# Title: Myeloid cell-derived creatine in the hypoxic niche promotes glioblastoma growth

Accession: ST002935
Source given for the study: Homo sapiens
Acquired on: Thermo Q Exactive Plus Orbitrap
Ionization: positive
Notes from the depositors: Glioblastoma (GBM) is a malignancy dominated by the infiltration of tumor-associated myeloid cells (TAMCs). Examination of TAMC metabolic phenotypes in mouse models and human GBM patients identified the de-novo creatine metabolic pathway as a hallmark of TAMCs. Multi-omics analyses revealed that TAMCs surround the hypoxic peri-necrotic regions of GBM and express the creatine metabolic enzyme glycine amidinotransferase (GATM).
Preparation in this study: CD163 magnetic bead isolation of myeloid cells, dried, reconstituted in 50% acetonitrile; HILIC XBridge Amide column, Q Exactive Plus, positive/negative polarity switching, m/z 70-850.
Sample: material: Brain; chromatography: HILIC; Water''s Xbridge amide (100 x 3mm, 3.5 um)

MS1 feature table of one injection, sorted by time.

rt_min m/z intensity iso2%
13.57 170.117 1.0e5 -
13.57 98.984 8.2e4 -
13.57 628.001 7.6e4 -
13.57 434.925 7.2e4 -
13.57 320.975 6.9e4 -
13.57 144.138 5.1e4 -
13.60 124.087 3.5e5 -
13.60 101.071 2.9e5 -
13.60 346.331 2.3e5 -
13.60 328.186 9.1e4 -
13.60 314.111 7.3e4 -
13.60 69.045 7.0e4 -
13.60 240.925 7.0e4 -
13.60 237.159 6.2e4 -
13.60 361.182 6.1e4 -
13.60 224.128 6.0e4 -
13.64 114.091 1.8e6 -
13.64 276.155 1.3e6 -
13.64 227.100 1.4e5 -
13.64 474.219 1.2e5 -
13.64 243.074 1.1e5 -
13.64 298.137 9.9e4 -
13.64 233.124 9.4e4 -
13.64 179.064 7.4e4 -
13.64 370.208 6.7e4 -
13.64 123.084 5.7e4 -
13.67 329.193 1.3e5 -
13.67 261.145 1.0e5 -
13.67 297.192 9.1e4 -
13.67 166.094 6.6e4 -
13.67 359.192 6.4e4 -
13.70 116.107 1.5e5 -
13.70 387.009 8.6e4 -
13.73 266.186 1.9e6 -
13.73 349.053 2.7e5 -
13.73 321.058 2.4e5 -
13.73 235.129 1.5e5 -
13.73 331.042 1.5e5 -
13.73 290.171 1.0e5 -
13.73 371.034 8.6e4 -
13.73 89.071 5.0e4 -
13.77 320.109 1.1e6 -
13.77 366.079 3.1e5 -
13.77 383.105 1.8e5 -
13.77 332.193 1.4e5 -
13.77 358.064 1.3e5 -
13.77 279.005 1.3e5 -
13.77 305.218 1.1e5 -
13.77 342.090 1.0e5 -
13.77 312.192 1.0e5 -
13.77 373.219 9.4e4 -
13.77 272.172 7.1e4 -
13.77 166.097 6.9e4 -
13.77 251.175 6.7e4 -
13.77 148.080 6.2e4 -
13.77 83.063 5.5e4 -
13.77 420.209 5.4e4 -
13.77 302.244 5.2e4 -
13.80 441.111 5.1e5 -
13.80 333.177 4.4e5 -
13.80 759.375 2.0e5 -
13.80 302.063 9.9e4 -
13.80 240.144 6.9e4 -
13.80 265.025 6.8e4 -
13.80 564.284 5.6e4 -
13.80 379.915 5.1e4 -
13.83 270.181 5.6e5 -
13.83 164.074 3.8e5 -
13.83 168.123 1.4e5 -
13.83 433.204 9.8e4 -
13.83 73.076 5.6e4 -
13.86 114.091 1.7e6 -
13.86 70.065 5.6e5 -
13.86 535.236 4.2e5 -
13.86 306.093 2.2e5 -
13.86 199.180 2.1e5 -
13.86 240.134 1.6e5 -
13.86 563.616 1.5e5 -
13.86 725.280 9.9e4 -
13.86 278.881 9.0e4 -
13.86 201.621 8.2e4 -
13.86 242.248 6.4e4 -
13.86 320.316 5.4e4 -
13.86 291.640 5.3e4 -
13.90 105.042 1.2e6 -
13.90 136.940 3.1e5 -
13.90 407.140 2.9e5 -
13.90 256.175 2.4e5 -
13.90 286.176 1.5e5 -
13.90 402.234 1.1e5 -
13.90 75.055 7.0e4 -
13.90 488.358 6.9e4 -
13.90 202.144 6.5e4 -
13.90 286.187 6.5e4 -
13.90 180.904 6.4e4 -
13.90 142.123 6.3e4 -
13.90 138.055 6.0e4 -
13.90 197.128 5.1e4 -
13.90 318.920 5.0e4 -
13.90 447.346 4.9e4 -
13.93 204.147 4.3e5 -
13.93 203.160 2.2e5 -
13.93 203.158 1.7e5 -
13.93 132.107 1.6e5 -
13.93 158.129 1.3e5 -
13.93 432.280 8.9e4 -
13.93 155.081 7.8e4 -
13.93 88.112 7.2e4 -
13.93 114.128 5.3e4 -
13.96 79.990 2.5e6 -
13.96 263.028 3.7e5 -
13.96 218.984 1.3e5 -
13.96 294.855 1.2e5 -
13.96 184.062 9.7e4 -
13.96 130.159 8.8e4 -
13.96 488.234 8.4e4 -
13.96 241.106 7.5e4 -
13.96 189.058 7.0e4 -
13.96 328.197 5.8e4 -
13.96 180.102 5.1e4 -
13.96 166.107 5.1e4 -
14.00 203.140 2.2e5 -
14.00 337.142 1.4e5 -
14.00 614.085 1.2e5 -
14.00 389.132 1.2e5 -
14.00 183.085 9.2e4 -
14.00 266.105 7.4e4 -
14.00 225.132 6.2e4 -
14.03 361.183 1.5e5 -
14.03 321.221 1.4e5 -
14.03 614.336 1.1e5 -
14.03 315.208 9.5e4 -
14.03 284.171 9.0e4 -
14.03 420.319 6.7e4 -
14.03 190.144 6.5e4 -
14.03 373.911 6.4e4 -
14.03 243.983 6.2e4 -
14.03 147.084 6.0e4 -
14.03 173.137 5.8e4 -
14.06 238.155 9.5e5 -
14.06 261.192 9.3e5 -
14.06 391.182 6.9e5 -
14.06 499.080 2.6e5 -
14.06 405.198 2.4e5 -
14.06 310.176 2.2e5 -
14.06 290.146 1.9e5 -
14.06 351.068 1.0e5 -
14.06 174.112 8.2e4 -
14.06 304.079 7.9e4 -
14.06 434.199 7.5e4 -
14.06 399.144 6.2e4 -
14.06 222.097 6.2e4 -
14.06 408.179 6.2e4 -
14.06 255.147 6.2e4 -
14.06 145.133 5.5e4 -
14.06 159.157 5.0e4 -
14.09 256.165 1.2e6 -
14.09 465.051 5.7e5 16
14.09 449.077 4.4e5 -
14.09 301.187 3.5e5 -
14.09 208.075 1.9e5 -
14.09 650.996 1.7e5 -
14.09 132.097 1.4e5 -
14.09 282.181 1.2e5 -
14.09 576.265 1.0e5 -
14.09 390.198 8.9e4 -
14.09 345.213 7.9e4 -
14.09 155.129 6.9e4 -
14.09 138.938 6.1e4 -
14.13 377.166 1.6e5 -
14.16 122.081 1.1e6 -
14.16 373.208 2.0e5 -
14.16 314.171 1.5e5 -
14.16 187.108 1.3e5 -
14.16 317.218 1.2e5 -
14.16 338.207 1.1e5 -
14.16 475.774 5.1e4 -
14.16 218.034 5.0e4 -
14.19 104.071 1.6e6 -
14.19 100.112 8.4e5 -
14.19 113.107 2.3e5 -
14.19 536.287 2.2e5 -
14.19 473.264 2.0e5 -
14.19 398.214 1.4e5 -
14.19 127.032 1.0e5 -
14.19 116.067 7.1e4 -
14.19 166.107 6.3e4 -
14.19 142.050 5.7e4 -
14.22 262.140 2.6e5 -
14.22 319.161 1.8e5 -
14.22 388.711 1.6e5 -
14.22 368.424 6.7e4 -
14.22 120.056 5.9e4 -
14.22 265.212 5.7e4 -
14.22 299.179 4.9e4 -
14.26 263.160 7.1e5 -
14.26 347.167 2.6e5 -
14.26 244.165 2.6e5 -
14.26 286.249 1.7e5 -
14.26 318.177 1.4e5 -
14.26 235.663 9.0e4 -
14.26 140.053 6.2e4 -
14.26 347.335 5.5e4 -
14.29 268.165 3.3e5 -
14.29 272.171 1.5e5 -
14.29 517.334 8.5e4 -
14.29 209.128 7.3e4 -
14.29 168.091 5.8e4 -
14.29 215.256 5.8e4 -
14.32 317.111 2.1e5 -
14.32 301.137 1.9e5 -
14.32 601.342 1.8e5 -
14.32 292.710 9.1e4 -
14.32 310.828 5.7e4 -
14.35 194.118 2.1e6 -
14.35 181.028 2.1e6 -
14.35 150.112 1.2e6 -
14.35 122.081 1.0e6 -
14.35 139.050 7.5e5 -
14.35 158.154 5.6e5 -
14.35 195.123 5.4e5 -
14.35 208.653 2.7e5 -
14.35 246.206 2.6e5 -
14.35 202.180 2.4e5 -
14.35 244.129 2.3e5 -
14.35 259.171 2.2e5 -
14.35 176.139 1.9e5 -
14.35 186.058 1.9e5 -
14.35 212.149 1.8e5 -
14.35 140.002 1.8e5 -
14.35 203.007 1.5e5 -
14.35 216.123 1.4e5 -
14.35 185.059 1.2e5 -
14.35 171.113 1.2e5 -
14.35 178.123 1.1e5 -
14.35 252.170 1.0e5 -
14.35 259.957 9.9e4 -
14.35 226.073 9.3e4 -
14.35 309.165 9.2e4 -
14.35 243.134 8.7e4 -
14.35 225.189 8.2e4 -
14.35 244.033 8.0e4 -
14.35 196.118 7.7e4 -
14.35 243.677 7.1e4 -
14.35 257.090 6.7e4 -
14.35 190.131 6.2e4 -
14.35 242.053 5.7e4 -
14.35 210.112 5.4e4 -
14.35 151.058 5.1e4 -
14.35 144.138 5.0e4 -
14.35 160.920 4.9e4 -
14.39 224.139 3.6e5 -
14.39 199.039 1.5e5 -
14.39 215.139 1.2e5 -
14.39 132.098 1.0e5 -
14.39 487.251 8.0e4 -
14.39 366.169 5.4e4 -
14.39 169.133 5.2e4 -
14.42 310.176 3.9e5 -
14.42 270.145 3.3e5 -
14.42 707.896 1.6e5 -
14.42 380.184 1.0e5 -
14.42 141.102 7.5e4 -
14.42 207.081 6.6e4 -
14.42 202.107 6.0e4 -
14.42 416.297 5.3e4 -
14.42 152.082 4.9e4 -
14.45 262.201 1.3e5 -
14.45 396.198 9.8e4 -
14.45 149.128 8.3e4 -
14.45 705.182 7.5e4 -
14.45 395.889 5.6e4 -
14.45 156.113 5.6e4 -
14.49 123.055 1.3e6 -
14.49 684.254 3.1e5 -
14.49 114.070 8.7e4 -
14.49 272.160 7.3e4 -
14.49 186.043 7.2e4 -
14.49 202.144 5.2e4 -
14.52 284.160 3.7e5 -
14.52 324.158 2.8e5 -
14.52 155.118 1.2e5 -
14.52 627.173 1.1e5 -
14.52 196.878 8.5e4 -
14.52 188.139 5.9e4 -
14.52 112.896 5.6e4 -
14.52 167.055 5.0e4 -
14.52 391.182 4.9e4 -
14.52 306.166 4.9e4 -
14.55 74.060 1.8e6 -
14.55 105.042 1.1e6 -
14.55 122.081 1.0e6 -
14.55 508.003 6.5e5 -
14.55 222.055 5.1e5 -
14.55 117.113 3.5e5 -
14.55 351.158 3.4e5 -
14.55 570.998 1.3e5 -
14.55 444.331 1.1e5 -
14.55 221.149 1.1e5 -
14.55 738.727 9.4e4 -
14.55 525.029 8.1e4 -
14.55 230.150 8.0e4 -
14.55 545.959 7.9e4 -
14.55 291.640 7.5e4 -
14.55 240.012 7.2e4 -
14.55 316.961 6.6e4 -
14.55 212.852 6.1e4 -
14.58 422.195 3.1e5 -
14.58 222.001 2.3e5 -
14.58 155.087 1.6e5 -
14.58 138.091 1.3e5 -
14.58 540.295 1.2e5 -
14.58 114.070 1.0e5 -
14.58 260.011 5.8e4 -
14.58 529.971 5.4e4 -
14.58 348.068 5.2e4 -
14.62 395.195 4.4e5 -
14.62 230.186 7.4e4 -
14.62 173.136 6.4e4 -
14.62 416.250 6.3e4 -
14.62 185.092 5.5e4 -
14.65 188.115 1.6e5 -
14.68 375.223 2.6e5 -
14.68 150.056 9.0e4 -
14.68 388.291 7.3e4 -
14.68 247.094 7.3e4 -
14.68 474.268 6.2e4 -
14.68 328.197 5.0e4 -
14.71 247.140 6.9e5 -
14.71 651.114 4.7e5 14
14.71 307.161 2.9e5 -
14.71 635.141 2.7e5 -
14.71 68.128 2.6e5 -
14.71 288.119 2.3e5 -
14.71 307.083 2.1e5 -
14.71 240.134 1.6e5 -
14.71 68.127 1.2e5 -
14.71 375.098 1.2e5 -
14.71 114.062 9.1e4 -
14.71 289.150 8.6e4 -
14.71 423.198 7.8e4 -
14.71 358.197 7.3e4 -
14.71 185.046 6.3e4 -
14.71 466.232 6.2e4 -
14.71 337.171 6.2e4 -
14.71 223.058 6.1e4 -
14.71 269.107 6.0e4 -
14.71 381.168 5.7e4 -
14.71 250.128 5.5e4 -
14.71 245.149 5.1e4 -
14.75 264.174 1.9e5 -
14.75 281.090 7.8e4 -
14.75 218.150 7.4e4 -
14.75 337.899 7.1e4 -
14.75 239.139 7.0e4 -
14.75 246.181 5.3e4 -
14.78 338.174 1.3e5 -
14.78 391.353 7.0e4 -
14.78 167.118 6.3e4 -
14.78 109.076 6.0e4 -
14.78 189.058 5.5e4 -
14.78 218.034 5.5e4 -
14.81 139.050 6.1e5 -
14.81 172.119 5.3e5 -
14.81 153.090 4.2e5 -
14.81 94.930 1.2e5 -
14.81 341.193 5.8e4 -
14.84 206.077 1.4e6 -
14.84 237.145 3.4e5 -
14.84 161.128 3.1e5 -
14.84 124.024 1.9e5 -
14.84 227.069 1.8e5 -
14.84 182.190 1.7e5 -
14.84 202.056 1.1e5 -
14.88 167.048 6.9e5 -
14.88 311.051 6.4e5 -
14.88 166.051 4.8e5 -
14.88 164.128 4.6e5 -
14.88 170.129 4.1e5 -
14.88 185.077 1.6e5 -
14.91 205.155 1.4e6 -
14.91 242.642 4.3e5 -
14.91 224.088 3.0e5 -
14.91 330.695 3.0e5 -
14.94 148.097 2.6e5 -
14.94 129.139 2.3e5 -
14.97 447.207 7.8e5 -
14.97 174.874 7.4e5 -
14.97 561.297 3.8e5 -
14.97 151.096 3.4e5 -
14.97 371.200 3.3e5 -
14.97 358.185 2.8e5 -
14.97 415.229 2.2e5 -
14.97 160.180 1.9e5 -
15.01 106.050 1.7e6 -
15.01 697.452 1.1e6 -
15.01 70.064 8.7e5 -
15.01 371.212 8.5e5 -
15.01 301.152 6.6e5 -
15.01 621.317 5.2e5 -
